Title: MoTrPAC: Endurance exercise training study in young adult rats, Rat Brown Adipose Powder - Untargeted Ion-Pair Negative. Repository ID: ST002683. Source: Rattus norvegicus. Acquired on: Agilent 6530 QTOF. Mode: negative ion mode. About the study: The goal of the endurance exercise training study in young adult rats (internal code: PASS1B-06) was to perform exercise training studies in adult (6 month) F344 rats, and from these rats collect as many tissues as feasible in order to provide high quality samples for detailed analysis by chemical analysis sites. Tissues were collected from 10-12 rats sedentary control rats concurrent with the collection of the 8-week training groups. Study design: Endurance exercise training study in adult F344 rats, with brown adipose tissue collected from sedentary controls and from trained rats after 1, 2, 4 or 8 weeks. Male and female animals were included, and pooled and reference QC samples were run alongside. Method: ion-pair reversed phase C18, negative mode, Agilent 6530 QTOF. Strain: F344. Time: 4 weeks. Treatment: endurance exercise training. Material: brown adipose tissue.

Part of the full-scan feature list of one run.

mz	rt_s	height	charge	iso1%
450.999	821	2.8e3	-	-
568.009	821	2.3e3	-	-
757.041	822	6.2e3	1	53
643.025	822	5.1e3	-	-
673.025	822	4.5e3	-	-
359.185	822	4.3e3	-	-
774.050	822	3.7e3	-	-
680.040	822	3.5e3	-	-
790.049	822	3.5e3	-	-
734.044	822	3.5e3	-	-
750.051	822	3.4e3	-	-
786.060	822	3.1e3	-	-
459.093	822	2.6e3	-	-
848.061	822	2.4e3	-	-
856.072	822	2.2e3	-	-
1081.718	823	8.6e3	-	-
1166.695	823	6.8e3	-	-
627.019	823	4.3e3	-	-
639.022	823	3.2e3	-	-
495.004	823	2.9e3	-	-
796.047	823	2.8e3	-	-
616.024	823	2.6e3	-	-
851.067	823	2.5e3	-	-
858.064	823	2.1e3	-	-
720.043	824	3.6e3	-	-
593.015	824	3.5e3	-	-
664.029	824	3.4e3	-	-
806.053	824	3.3e3	-	-
754.057	824	3.3e3	-	-
768.055	824	3.1e3	-	-
794.053	824	3.0e3	-	-
624.023	824	2.7e3	-	-
654.031	824	2.5e3	-	-
836.059	824	2.5e3	-	-
653.019	825	4.5e3	-	-
549.009	825	3.7e3	-	-
533.005	825	3.4e3	-	-
621.017	825	3.3e3	-	-
668.024	825	2.5e3	-	-
503.006	825	2.1e3	-	-
